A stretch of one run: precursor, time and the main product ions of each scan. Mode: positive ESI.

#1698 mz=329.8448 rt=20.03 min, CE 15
m/z Abundance
199.832 62.2
217.844 100.0
231.819 51.4
231.823 67.9
240.879 56.0
245.835 45.6
253.865 50.0
269.836 65.2
287.846 100.0
288.852 48.4

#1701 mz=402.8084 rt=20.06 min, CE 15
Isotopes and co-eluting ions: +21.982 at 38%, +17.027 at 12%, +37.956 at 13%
m/z Abundance
182.911 78.9
251.781 71.1
255.805 96.1
259.855 69.2
270.276 69.2
280.281 100.0
282.813 71.1
320.752 65.4
326.803 75.0
368.852 80.8

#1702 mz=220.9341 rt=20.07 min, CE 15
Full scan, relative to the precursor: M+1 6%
m/z Abundance
132.901 65.5
134.912 58.3
158.060 100.0
171.019 62.5

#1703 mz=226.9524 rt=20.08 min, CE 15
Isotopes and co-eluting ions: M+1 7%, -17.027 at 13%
m/z Abundance
133.904 77.3
167.914 100.0
168.003 72.7

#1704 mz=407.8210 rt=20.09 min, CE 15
m/z Abundance
137.063 60.7
202.843 57.1
267.809 100.0
278.833 69.6
293.944 60.7
300.822 58.9
316.787 78.6
318.785 62.5
331.804 55.4
371.803 78.6

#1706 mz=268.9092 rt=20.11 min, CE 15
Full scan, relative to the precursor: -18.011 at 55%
m/z Abundance
122.947 43.8
171.859 24.7
175.868 41.6
193.874 34.8
209.876 100.0
210.883 25.9
211.882 34.8
212.872 56.2
225.992 25.9
241.112 42.7

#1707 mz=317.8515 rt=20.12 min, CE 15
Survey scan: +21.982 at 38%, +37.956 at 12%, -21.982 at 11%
m/z Abundance
116.930 82.9
136.057 95.1
140.918 68.3
170.860 100.0
185.905 78.0
191.823 82.9
202.833 75.4
228.749 87.8
262.840 87.8
272.881 92.7

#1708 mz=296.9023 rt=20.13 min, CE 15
m/z Abundance
171.858 100.0
173.874 23.6
189.873 17.2
209.872 20.8
211.881 34.8
211.888 19.5
217.865 33.8
225.079 16.8
233.859 22.2
234.829 15.6

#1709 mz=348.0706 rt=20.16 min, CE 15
m/z Abundance
136.063 41.5
141.893 20.2
204.835 100.0
207.060 22.8
221.833 23.8
222.843 23.8
249.838 21.2
266.827 29.0
277.805 29.5
293.830 23.4

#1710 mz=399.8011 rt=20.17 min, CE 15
m/z Abundance
180.903 78.1
189.816 83.1
269.945 56.3
281.803 56.3
320.746 100.0
323.821 67.6
326.795 62.0
354.792 59.4
354.805 80.3
382.445 97.2

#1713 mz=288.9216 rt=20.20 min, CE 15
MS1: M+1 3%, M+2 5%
m/z Abundance
132.901 58.5
144.865 52.6
155.895 61.4
180.947 59.7
200.952 54.2
211.862 57.9
224.028 63.1
228.884 98.2
229.875 100.0
250.729 71.9

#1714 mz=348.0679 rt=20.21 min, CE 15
m/z Abundance
132.902 17.9
136.061 79.8
202.835 15.9
204.835 100.0
205.833 23.1
228.140 19.4
233.852 15.7
249.833 17.0
250.818 17.9
283.830 14.7

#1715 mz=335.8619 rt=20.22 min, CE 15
m/z Abundance
138.068 95.8
171.865 100.0
186.835 75.0
204.841 63.9
206.897 80.3
232.835 70.8
254.872 50.0
255.851 65.3
268.317 94.4
274.960 38.9

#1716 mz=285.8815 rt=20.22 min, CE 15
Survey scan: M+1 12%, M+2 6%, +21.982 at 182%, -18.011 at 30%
m/z Abundance
116.933 18.2
129.067 18.2
157.879 15.2
192.868 17.8
209.869 52.6
209.875 100.0
210.880 19.3
212.872 24.4
228.889 25.1
250.900 14.9

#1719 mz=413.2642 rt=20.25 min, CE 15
m/z Abundance
194.037 100.0
250.834 66.2
265.808 83.1
270.783 66.2
282.063 84.6
289.784 72.3
293.980 78.5
298.809 70.8
324.825 86.1
336.801 72.3

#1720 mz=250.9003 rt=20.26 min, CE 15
m/z Abundance
115.864 56.7
116.894 62.2
132.900 59.5
134.917 58.5
134.991 100.0
135.886 70.3
152.870 54.1
164.935 56.7
189.866 64.7
244.140 75.7

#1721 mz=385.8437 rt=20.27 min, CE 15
m/z Abundance
212.874 50.8
215.835 45.4
236.856 46.5
264.799 46.5
265.803 100.0
279.831 72.7
295.849 66.0
300.853 47.6
327.810 44.3
344.037 61.6

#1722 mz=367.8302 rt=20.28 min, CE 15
m/z Abundance
135.904 65.2
158.928 76.1
214.881 73.9
222.849 69.6
241.918 93.5
266.845 87.0
276.286 84.8
298.316 82.6
311.840 100.0
331.768 71.7

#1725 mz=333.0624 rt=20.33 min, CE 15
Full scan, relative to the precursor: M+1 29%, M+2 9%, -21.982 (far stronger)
m/z Abundance
149.000 87.7
151.911 77.5
169.045 100.0
178.907 69.4
212.886 83.7
218.847 71.4
224.835 73.5
238.869 75.5
249.832 71.4
255.854 69.4

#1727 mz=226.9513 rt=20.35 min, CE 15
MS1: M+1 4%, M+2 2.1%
m/z Abundance
136.905 62.5
150.914 100.0
203.782 62.5

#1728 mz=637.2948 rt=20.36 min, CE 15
m/z Abundance
152.833 55.6
184.966 75.9
240.964 50.0
355.811 53.7
455.785 83.3
457.861 100.0
478.715 64.8
503.722 46.3
512.231 87.1
572.647 62.9

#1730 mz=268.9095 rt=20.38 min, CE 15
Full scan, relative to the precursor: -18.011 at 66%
m/z Abundance
184.965 100.0
201.826 60.4
209.872 100.0
210.877 57.4
210.884 96.3
212.885 58.5
230.874 90.6
234.851 56.6
250.869 53.5
254.049 73.6

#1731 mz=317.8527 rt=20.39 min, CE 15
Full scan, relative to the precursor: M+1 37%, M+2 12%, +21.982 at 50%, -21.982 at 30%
m/z Abundance
129.909 75.5
158.913 66.7
213.833 66.7
216.876 100.0
250.835 80.8
257.089 77.8
259.825 77.8
269.838 60.0
275.121 64.5
282.846 86.7

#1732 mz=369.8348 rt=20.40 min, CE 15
m/z Abundance
118.890 67.7
162.026 100.0
188.803 61.3
220.822 93.6
227.004 64.5
251.242 80.7
298.790 62.9
308.928 62.9
310.801 56.4
327.298 54.8

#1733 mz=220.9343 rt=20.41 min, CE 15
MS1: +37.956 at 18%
m/z Abundance
103.057 64.9
113.907 70.4
133.915 54.2
168.921 62.3
195.218 100.0

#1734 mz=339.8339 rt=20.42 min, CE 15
m/z Abundance
134.945 71.1
137.965 66.7
173.830 100.0
192.867 64.5
212.805 64.5
233.879 93.3
237.817 88.9
252.831 73.3
269.833 75.5
272.790 93.3

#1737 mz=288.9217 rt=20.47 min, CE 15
m/z Abundance
120.051 56.1
128.909 54.9
144.864 55.5
158.929 69.5
172.860 59.8
206.905 46.3
217.127 67.1
229.876 45.1
233.842 41.4
244.172 100.0

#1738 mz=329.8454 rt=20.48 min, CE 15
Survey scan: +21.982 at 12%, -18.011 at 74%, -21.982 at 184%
m/z Abundance
158.926 94.1
199.850 66.1
213.845 66.1
232.832 88.1
244.904 66.1
249.830 100.0
269.874 67.8
270.847 91.5
284.843 85.2
288.862 71.2

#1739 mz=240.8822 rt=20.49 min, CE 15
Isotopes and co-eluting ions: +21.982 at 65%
m/z Abundance
127.056 35.5
190.838 20.9
196.906 100.0

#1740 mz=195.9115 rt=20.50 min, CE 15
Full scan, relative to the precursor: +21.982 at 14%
m/z Abundance
174.955 100.0

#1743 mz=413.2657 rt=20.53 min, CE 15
m/z Abundance
140.071 29.8
197.875 32.2
258.764 29.8
265.808 39.7
266.794 39.7
281.803 33.9
324.804 100.0
327.956 43.0
334.794 51.2
352.760 62.6

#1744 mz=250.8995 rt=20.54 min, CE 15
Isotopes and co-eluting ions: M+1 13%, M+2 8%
m/z Abundance
133.913 100.0
141.923 42.3
149.190 96.1
149.908 53.9
150.916 42.3
165.059 46.1
172.869 51.9
192.854 38.5
199.884 40.4
218.069 44.2

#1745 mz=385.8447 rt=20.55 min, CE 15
m/z Abundance
249.835 49.7
254.802 52.9
255.840 70.5
256.847 100.0
262.865 52.9
285.788 51.3
313.771 51.3
321.013 51.3
322.291 51.3
329.822 65.7

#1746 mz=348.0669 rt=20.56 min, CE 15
m/z Abundance
136.060 44.5
136.065 50.2
204.833 100.0
247.835 25.1
249.839 46.6
259.796 30.1
261.802 36.2
269.792 30.7
270.784 31.9
288.064 25.8

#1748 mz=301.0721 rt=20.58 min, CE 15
m/z Abundance
125.874 45.5
156.925 100.0
172.861 47.0
188.916 87.9
190.854 97.0
194.871 47.0
209.871 89.3
213.152 42.4
227.888 66.7
251.105 40.9

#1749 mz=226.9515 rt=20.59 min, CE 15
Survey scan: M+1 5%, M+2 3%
m/z Abundance
126.876 56.2
130.908 46.5
132.905 65.8
138.857 100.0
185.883 23.3
189.830 24.7
194.102 42.5
213.116 28.8

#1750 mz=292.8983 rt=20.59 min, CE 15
m/z Abundance
128.873 43.4
148.068 100.0
172.859 44.7
198.896 42.1
211.868 42.1
228.889 44.7
228.981 54.0
232.827 79.0
234.846 43.4
269.005 44.7

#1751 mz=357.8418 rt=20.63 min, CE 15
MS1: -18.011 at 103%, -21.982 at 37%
m/z Abundance
144.929 88.1
179.966 66.1
206.901 96.6
218.829 93.2
243.098 83.1
248.833 71.2
249.843 89.8
266.852 69.5
274.885 83.1
298.805 100.0

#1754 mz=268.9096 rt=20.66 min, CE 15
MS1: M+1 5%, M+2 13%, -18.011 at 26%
m/z Abundance
132.908 55.6
142.905 53.7
171.858 62.9
183.036 61.1
192.875 100.0
193.024 70.4
196.885 59.3
198.881 55.6
210.874 90.7
252.950 51.9

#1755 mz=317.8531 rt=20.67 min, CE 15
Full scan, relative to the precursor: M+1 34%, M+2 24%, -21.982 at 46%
m/z Abundance
116.930 35.2
145.911 33.8
201.021 100.0
213.879 42.3
214.921 42.3
238.872 37.9
254.847 35.2
256.882 39.4
275.799 36.6
288.800 42.3

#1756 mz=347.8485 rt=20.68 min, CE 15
m/z Abundance
136.063 35.9
141.071 12.2
154.908 12.9
202.832 12.9
204.831 100.0
204.839 20.1
249.837 38.5
265.830 12.3
266.835 13.2
287.853 18.2

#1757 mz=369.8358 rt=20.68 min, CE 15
m/z Abundance
119.085 66.7
180.905 77.8
208.934 100.0
214.917 68.9
228.793 71.1
243.852 73.3
249.831 77.8
263.865 80.0
273.070 75.5
296.822 71.1

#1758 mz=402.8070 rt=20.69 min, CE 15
m/z Abundance
223.941 74.5
264.799 84.3
265.807 60.8
268.011 100.0
280.842 64.7
290.846 72.6
300.815 82.4
305.805 60.8
337.783 72.6
338.764 68.6

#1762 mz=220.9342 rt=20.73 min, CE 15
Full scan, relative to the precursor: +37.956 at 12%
m/z Abundance
118.967 32.1
132.907 32.1
135.907 34.2
151.923 100.0
183.038 32.1
189.041 79.1
219.104 29.9

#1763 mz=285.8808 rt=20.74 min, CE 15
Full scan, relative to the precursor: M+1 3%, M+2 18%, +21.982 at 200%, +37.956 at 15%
m/z Abundance
128.873 19.2
132.902 14.8
192.871 15.5
209.873 100.0
209.881 14.9
210.876 61.3
227.885 60.7
228.888 22.6
250.897 31.4
268.908 20.2

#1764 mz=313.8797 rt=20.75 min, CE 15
m/z Abundance
117.936 100.0
190.845 66.5
204.866 62.0
207.856 90.1
209.837 100.0
210.874 62.0
233.835 52.1
234.854 53.5
250.839 63.0
250.848 77.2

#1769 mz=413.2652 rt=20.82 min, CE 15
m/z Abundance
125.068 50.0
204.836 77.9
261.763 55.9
285.829 51.5
289.805 52.9
310.794 48.5
322.769 76.9
344.873 80.9
357.807 100.0
358.819 51.5

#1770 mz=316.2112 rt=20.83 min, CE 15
m/z Abundance
170.868 52.4
184.892 100.0
202.832 61.9
204.109 85.7
234.870 50.8
236.837 68.3
260.841 58.7
270.851 65.1
277.823 54.0
299.843 57.1

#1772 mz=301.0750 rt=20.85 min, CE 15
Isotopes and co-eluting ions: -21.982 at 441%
m/z Abundance
128.868 48.6
128.874 50.7
144.867 84.0
164.900 49.3
232.157 65.3
238.875 52.0
240.862 85.4
240.906 100.0
248.884 53.3
258.853 66.7

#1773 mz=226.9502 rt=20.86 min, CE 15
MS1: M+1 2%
m/z Abundance
133.873 66.7
147.911 61.3
149.907 51.6
150.913 67.7
156.889 99.8
160.019 58.1
172.920 45.2
190.853 90.3
192.903 100.0

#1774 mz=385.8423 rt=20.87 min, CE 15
m/z Abundance
195.825 38.2
262.811 100.0
262.925 42.0
264.800 80.2
265.800 38.2
265.828 43.8
286.786 32.6
298.802 40.1
300.272 30.8
319.855 36.4

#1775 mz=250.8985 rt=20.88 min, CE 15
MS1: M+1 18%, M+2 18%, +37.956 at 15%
m/z Abundance
132.904 44.6
134.896 43.4
149.903 20.5
151.924 100.0
187.835 30.1
190.826 27.7
194.910 41.0
208.916 30.1
217.119 28.9
239.988 19.3

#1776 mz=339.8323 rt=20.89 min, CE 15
m/z Abundance
129.071 81.2
171.858 76.6
178.908 60.9
187.827 53.1
188.859 60.9
237.961 51.6
249.834 60.9
277.845 100.0
292.327 54.7
298.733 85.9

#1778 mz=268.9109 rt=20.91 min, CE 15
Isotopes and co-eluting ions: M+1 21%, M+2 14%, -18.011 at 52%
m/z Abundance
143.849 52.9
146.876 45.5
155.086 42.0
158.130 44.4
160.914 48.1
192.871 69.1
208.990 45.7
209.875 93.2
210.882 100.0
212.868 89.7

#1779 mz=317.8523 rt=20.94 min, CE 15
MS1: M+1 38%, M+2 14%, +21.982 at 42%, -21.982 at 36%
m/z Abundance
121.102 25.7
180.893 73.1
181.925 25.8
192.846 36.5
212.866 24.7
232.865 21.5
234.836 28.0
237.082 21.3
266.264 49.5
274.065 100.0

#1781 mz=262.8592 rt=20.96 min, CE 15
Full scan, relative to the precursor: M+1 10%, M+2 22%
m/z Abundance
112.925 44.7
130.020 31.9
172.886 87.3
177.920 48.5
182.928 51.1
188.865 100.0
191.088 91.5
209.869 61.7
245.879 36.2
251.162 61.7

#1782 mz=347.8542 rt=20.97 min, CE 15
m/z Abundance
128.893 18.6
136.064 29.7
184.988 20.9
204.833 100.0
204.839 30.6
222.848 15.9
224.912 16.2
248.827 19.7
249.832 46.2
249.838 21.7

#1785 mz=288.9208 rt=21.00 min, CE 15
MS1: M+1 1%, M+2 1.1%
m/z Abundance
128.874 82.1
156.887 39.0
157.900 37.4
194.879 30.1
199.146 35.8
211.871 100.0
212.871 42.3
229.873 31.4
234.832 37.4
252.897 30.1

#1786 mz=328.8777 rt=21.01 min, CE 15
m/z Abundance
140.919 28.8
207.840 25.7
214.917 20.6
232.828 21.0
249.831 100.0
250.839 20.6
269.844 44.9
273.856 21.5
287.843 18.0
287.849 18.1

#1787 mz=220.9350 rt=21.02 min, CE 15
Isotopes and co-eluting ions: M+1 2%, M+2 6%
m/z Abundance
132.903 38.5
133.909 93.3
133.913 25.9
134.909 71.8
150.905 100.0
150.919 87.2
157.897 35.9
161.000 38.5

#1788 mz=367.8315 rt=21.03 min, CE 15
m/z Abundance
113.965 86.4
155.990 84.9
174.881 48.5
222.845 100.0
233.832 51.5
238.881 51.5
267.846 48.5
278.837 65.1
315.827 65.1
324.835 72.7

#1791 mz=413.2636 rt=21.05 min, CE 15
m/z Abundance
147.095 60.9
204.831 68.8
212.843 62.5
219.078 85.9
223.199 59.4
299.781 89.1
336.766 60.9
352.818 70.3
355.799 97.6
413.269 100.0

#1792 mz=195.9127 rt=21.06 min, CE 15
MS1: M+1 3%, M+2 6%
m/z Abundance
120.950 100.0
140.925 39.1
150.127 58.7
150.914 58.7

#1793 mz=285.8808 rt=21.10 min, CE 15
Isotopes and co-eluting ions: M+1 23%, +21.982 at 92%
m/z Abundance
128.957 16.9
192.871 19.1
209.876 100.0
209.881 26.3
210.873 28.9
211.871 18.7
213.155 23.1
229.872 21.3
229.879 33.8
250.902 16.6

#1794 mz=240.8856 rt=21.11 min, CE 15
m/z Abundance
117.059 100.0

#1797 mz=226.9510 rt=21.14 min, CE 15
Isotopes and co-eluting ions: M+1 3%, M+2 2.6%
m/z Abundance
125.966 100.0
131.915 60.0
136.907 56.0

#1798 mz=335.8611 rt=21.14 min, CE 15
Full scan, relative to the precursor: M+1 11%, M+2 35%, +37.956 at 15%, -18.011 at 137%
m/z Abundance
167.826 73.5
185.100 81.6
189.874 81.6
204.832 100.0
217.072 75.5
220.822 69.4
231.881 69.4
296.200 85.7
297.324 69.4
301.812 95.9

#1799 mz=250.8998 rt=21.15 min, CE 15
m/z Abundance
111.892 61.5
128.947 100.0
133.911 59.0
133.916 48.7
167.916 51.3
180.866 51.3
187.831 69.2
196.917 51.3
198.918 61.5
232.844 82.0

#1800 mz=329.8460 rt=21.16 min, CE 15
m/z Abundance
189.831 44.7
194.872 41.5
215.087 42.6
223.265 48.9
232.832 100.0
249.832 89.4
250.836 42.6
272.845 71.2
287.849 43.7
298.134 43.6

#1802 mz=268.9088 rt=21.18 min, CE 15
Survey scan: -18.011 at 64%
m/z Abundance
132.901 57.3
142.835 100.0
144.996 41.3
171.859 60.0
173.927 46.7
206.906 50.7
208.904 85.4
209.872 89.4
210.874 67.5
212.882 76.0

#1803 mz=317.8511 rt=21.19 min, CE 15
m/z Abundance
128.866 85.9
150.915 62.0
174.036 84.0
174.854 70.0
188.878 72.0
196.837 62.0
205.128 74.0
213.828 62.0
237.883 68.0
267.788 100.0

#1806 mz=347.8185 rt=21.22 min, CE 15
m/z Abundance
136.061 68.0
204.828 26.9
204.836 100.0
226.901 21.7
247.823 22.8
249.831 23.9
256.847 26.7
268.842 22.8
304.795 23.7
333.758 29.1

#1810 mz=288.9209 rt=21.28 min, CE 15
m/z Abundance
128.873 65.5
172.865 84.0
177.204 58.6
180.857 63.8
209.872 56.9
210.874 75.9
229.867 68.7
229.875 58.3
231.868 60.4
286.335 100.0

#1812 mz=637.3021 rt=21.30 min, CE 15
m/z Abundance
249.869 100.0
331.787 63.6
430.713 72.7
456.728 61.8
462.742 50.9
526.708 50.9
547.701 52.7
558.647 50.9
566.724 85.4
581.228 50.9

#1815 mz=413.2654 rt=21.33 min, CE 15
m/z Abundance
184.160 68.4
234.142 77.2
265.803 78.1
265.811 100.0
274.760 85.9
281.826 84.2
284.813 89.5
293.821 82.9
297.798 68.4
377.765 70.2

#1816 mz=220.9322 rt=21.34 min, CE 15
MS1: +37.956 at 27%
m/z Abundance
111.892 63.1
118.999 40.8
119.966 21.1
132.905 100.0
133.908 21.4
133.914 43.7
138.963 43.4
151.925 46.0
161.867 50.0
206.902 19.7

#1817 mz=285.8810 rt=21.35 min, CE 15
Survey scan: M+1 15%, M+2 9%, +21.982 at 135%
m/z Abundance
128.872 8.3
180.871 9.5
184.927 7.8
192.869 11.9
209.872 100.0
210.881 13.6
227.885 16.1
229.871 14.2
247.883 10.1
250.900 11.4

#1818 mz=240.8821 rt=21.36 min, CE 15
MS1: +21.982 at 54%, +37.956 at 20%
m/z Abundance
122.948 50.3
160.914 42.0
170.909 55.3
172.865 100.0
178.904 61.7
190.869 38.3
195.108 40.4
198.930 51.1
216.944 66.0
222.914 66.0

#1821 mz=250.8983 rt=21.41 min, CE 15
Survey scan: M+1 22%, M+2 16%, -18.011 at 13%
m/z Abundance
127.076 29.7
138.965 26.5
139.916 20.3
146.916 29.7
151.106 18.9
151.919 44.5
168.924 100.0

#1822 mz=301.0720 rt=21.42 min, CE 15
m/z Abundance
116.932 58.8
145.895 56.9
156.886 100.0
172.861 68.6
193.861 88.2
194.848 84.3
209.872 93.4
224.846 70.6
236.097 54.9
256.815 60.8

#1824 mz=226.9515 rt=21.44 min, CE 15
m/z Abundance
122.917 18.2
132.907 100.0
149.909 49.3
156.887 52.0
167.982 22.0
168.155 27.3

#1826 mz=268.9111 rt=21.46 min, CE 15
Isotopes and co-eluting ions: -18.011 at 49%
m/z Abundance
116.932 43.2
162.938 33.3
177.902 35.8
191.857 70.4
193.872 32.1
209.874 100.0
210.100 46.9
210.877 43.3
218.047 58.0
224.910 65.4

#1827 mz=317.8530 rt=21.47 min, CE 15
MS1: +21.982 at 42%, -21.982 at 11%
m/z Abundance
114.959 41.3
184.947 74.7
215.879 41.3
216.837 47.2
231.845 65.5
232.081 45.3
250.833 52.0
266.873 64.0
275.835 49.3
296.874 100.0

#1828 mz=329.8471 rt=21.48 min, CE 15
m/z Abundance
112.923 43.0
132.905 55.1
186.926 36.5
189.828 45.6
218.840 39.3
232.830 72.9
249.831 100.0
267.844 41.5
270.843 62.9
287.845 42.0

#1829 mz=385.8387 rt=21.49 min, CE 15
m/z Abundance
204.911 39.5
219.850 43.0
224.863 40.7
225.841 45.3
247.889 53.5
254.843 75.6
265.828 46.5
271.901 45.3
278.841 51.2
300.854 100.0

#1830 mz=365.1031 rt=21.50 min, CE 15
m/z Abundance
143.087 77.1
185.083 68.8
240.882 77.1
272.834 72.9
282.817 77.1
286.787 95.8
289.837 72.9
289.890 70.8
290.846 100.0
294.802 77.1

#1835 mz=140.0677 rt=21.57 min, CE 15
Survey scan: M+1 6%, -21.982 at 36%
m/z Abundance
134.192 100.0

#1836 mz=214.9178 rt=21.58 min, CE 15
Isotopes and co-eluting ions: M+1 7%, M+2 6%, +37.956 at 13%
m/z Abundance
113.228 88.0
125.908 100.0
133.913 92.0

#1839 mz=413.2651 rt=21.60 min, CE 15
m/z Abundance
204.829 79.2
210.845 53.2
258.153 53.3
266.804 100.0
267.805 58.4
271.793 55.9
283.804 52.0
289.777 49.3
329.717 61.0
354.762 66.2

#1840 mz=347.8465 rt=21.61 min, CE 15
m/z Abundance
129.906 31.8
136.066 41.7
204.834 100.0
214.917 35.4
222.845 37.7
249.833 50.6
252.829 34.0
266.833 45.5
290.838 32.5
311.838 34.0

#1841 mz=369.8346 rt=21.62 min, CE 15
m/z Abundance
143.864 60.8
161.133 60.8
168.139 68.6
190.034 60.7
224.909 58.8
232.835 96.1
253.804 100.0
263.865 70.6
318.878 60.8
359.116 70.6

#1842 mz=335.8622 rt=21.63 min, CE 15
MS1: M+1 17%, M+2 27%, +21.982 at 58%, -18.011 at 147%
m/z Abundance
122.946 80.8
144.870 57.6
171.856 75.0
183.084 71.1
185.869 67.3
196.923 59.6
206.848 63.5
257.854 100.0
279.818 69.2
312.914 71.1

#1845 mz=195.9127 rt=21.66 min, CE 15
m/z Abundance
120.082 65.2
120.952 45.4
132.901 73.9
134.894 36.7
139.885 50.0
143.862 47.8
145.076 52.2
148.834 34.8
154.911 100.0
155.081 45.7

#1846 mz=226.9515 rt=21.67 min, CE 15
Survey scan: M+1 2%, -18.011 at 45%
m/z Abundance
132.901 45.5
133.905 33.0
138.056 33.7
149.910 73.7
156.891 100.0
160.909 34.7
166.938 56.8
167.874 36.8
172.921 30.5
194.910 33.7

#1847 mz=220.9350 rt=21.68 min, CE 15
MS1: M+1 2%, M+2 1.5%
m/z Abundance
132.902 51.8
133.914 100.0
151.925 69.6
153.914 32.2
164.023 32.2
165.876 32.2
178.908 80.4
179.088 46.4
192.887 58.9
203.082 39.3

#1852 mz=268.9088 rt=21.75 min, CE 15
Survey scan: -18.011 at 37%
m/z Abundance
130.909 45.5
152.900 42.4
179.904 59.1
189.870 95.5
205.905 43.9
209.875 97.0
210.889 74.8
212.884 100.0
222.897 45.4
224.183 50.0

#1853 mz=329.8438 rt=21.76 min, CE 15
m/z Abundance
132.909 38.2
188.839 56.5
218.844 44.5
227.888 41.4
232.835 51.0
234.829 44.5
248.826 55.6
249.832 100.0
269.834 63.0
287.854 37.1

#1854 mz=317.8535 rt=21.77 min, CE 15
m/z Abundance
106.040 40.0
133.862 37.3
185.923 49.3
189.871 48.0
193.090 37.3
194.046 54.7
220.883 37.3
229.052 100.0
233.839 61.3
248.827 38.7

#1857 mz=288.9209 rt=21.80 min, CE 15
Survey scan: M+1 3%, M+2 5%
m/z Abundance
116.933 55.7
134.950 66.4
176.113 84.1
196.880 53.3
211.868 79.4
212.869 61.7
224.865 43.8
229.200 46.2
229.871 100.0
273.881 43.8

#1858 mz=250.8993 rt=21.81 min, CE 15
m/z Abundance
132.903 100.0
132.908 73.4
133.915 87.6
151.920 64.4
152.130 61.0
152.921 69.5
168.926 59.3
172.110 91.6
194.912 83.1
196.917 59.3

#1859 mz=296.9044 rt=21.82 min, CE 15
m/z Abundance
121.075 15.4
126.054 15.4
136.935 19.0
171.857 100.0
192.895 15.4
209.872 26.9
211.869 15.1
217.859 14.9
233.858 15.1
237.892 15.8

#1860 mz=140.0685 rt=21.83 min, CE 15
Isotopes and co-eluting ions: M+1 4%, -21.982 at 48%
m/z Abundance
116.761 100.0

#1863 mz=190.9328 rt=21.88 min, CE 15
m/z Abundance
132.906 100.0
134.891 61.1
141.963 69.4

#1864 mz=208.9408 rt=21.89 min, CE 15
m/z Abundance
111.089 68.6
120.954 43.6
132.902 76.9
149.908 100.0

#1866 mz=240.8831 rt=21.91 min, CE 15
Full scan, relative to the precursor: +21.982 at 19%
m/z Abundance
100.956 58.8
133.911 48.1
136.907 74.3
150.909 42.8
152.938 100.0
178.155 40.0
180.924 42.8
183.914 77.1
216.979 88.6

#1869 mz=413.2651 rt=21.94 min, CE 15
m/z Abundance
278.830 45.3
279.840 53.0
295.751 45.3
306.759 54.3
324.838 67.3
326.794 50.4
350.794 49.2
355.806 100.0
358.764 53.0
413.265 99.6

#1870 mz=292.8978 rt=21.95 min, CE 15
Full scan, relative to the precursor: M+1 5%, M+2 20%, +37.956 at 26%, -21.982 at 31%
m/z Abundance
159.874 27.5
160.915 31.7
180.896 25.1
192.868 30.5
196.831 23.9
204.888 24.5
209.876 100.0
242.871 31.7
250.867 28.7
258.865 24.5

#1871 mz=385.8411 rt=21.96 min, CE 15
m/z Abundance
196.854 75.3
229.892 75.3
252.885 55.1
252.911 50.7
254.844 75.3
256.849 100.0
261.193 78.3
266.988 65.2
289.757 82.6
312.286 71.0

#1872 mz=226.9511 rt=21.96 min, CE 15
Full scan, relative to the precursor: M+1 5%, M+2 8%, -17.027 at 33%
m/z Abundance
132.905 100.0
133.912 19.2
149.905 65.6
150.914 22.1
159.092 19.7
167.872 18.0
168.927 17.4
169.872 16.2
171.859 18.6
186.911 16.8

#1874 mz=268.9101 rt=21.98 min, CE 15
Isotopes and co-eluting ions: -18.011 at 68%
m/z Abundance
181.880 48.7
192.868 100.0
206.905 84.2
209.867 55.6
210.876 76.8
211.874 46.0
212.872 69.6
227.121 43.4
233.867 45.7
263.168 51.3

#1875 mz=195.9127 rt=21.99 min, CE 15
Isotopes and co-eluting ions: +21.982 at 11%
m/z Abundance
105.919 100.0
118.921 33.4
120.951 37.6
124.963 34.6
128.051 40.6
130.915 26.7
138.967 20.8
148.898 22.8
151.098 50.5
172.205 20.8

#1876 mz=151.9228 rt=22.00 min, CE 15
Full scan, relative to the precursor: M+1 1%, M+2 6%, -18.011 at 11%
m/z Abundance
145.027 100.0

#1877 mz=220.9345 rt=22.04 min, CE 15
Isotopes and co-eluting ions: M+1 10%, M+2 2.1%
m/z Abundance
112.054 38.5
160.934 100.0
176.886 59.0

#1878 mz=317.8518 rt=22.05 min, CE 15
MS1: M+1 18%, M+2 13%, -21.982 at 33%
m/z Abundance
147.115 61.1
158.900 55.6
199.831 50.0
204.890 37.5
208.828 37.5
223.877 40.3
232.829 100.0
236.789 48.6
242.872 55.6
260.838 38.9

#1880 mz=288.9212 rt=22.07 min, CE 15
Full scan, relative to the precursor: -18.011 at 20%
m/z Abundance
132.905 55.4
144.867 68.5
162.833 58.9
172.860 54.1
176.789 52.5
184.890 74.8
209.874 73.2
211.871 63.7
212.871 100.0
212.880 90.3

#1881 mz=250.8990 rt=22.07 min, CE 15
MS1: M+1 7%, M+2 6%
m/z Abundance
129.864 100.0
132.903 76.7
140.913 40.0
150.896 66.7
155.864 48.3
167.920 98.3
184.888 36.7
194.913 55.0
236.779 63.3
244.803 45.0

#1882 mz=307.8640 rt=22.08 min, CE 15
m/z Abundance
192.870 12.7
193.866 11.3
209.873 100.0
210.874 11.2
210.880 7.8
211.868 8.4
222.886 6.3
227.882 24.8
250.896 16.7
250.902 27.7

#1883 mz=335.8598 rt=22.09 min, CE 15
m/z Abundance
104.916 100.0
180.904 75.6
203.855 69.6
206.900 94.6
233.834 76.8
251.045 67.9
264.803 64.3
265.785 73.2
278.826 73.2
286.848 72.3

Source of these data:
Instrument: Waters SYNAPT G2-S
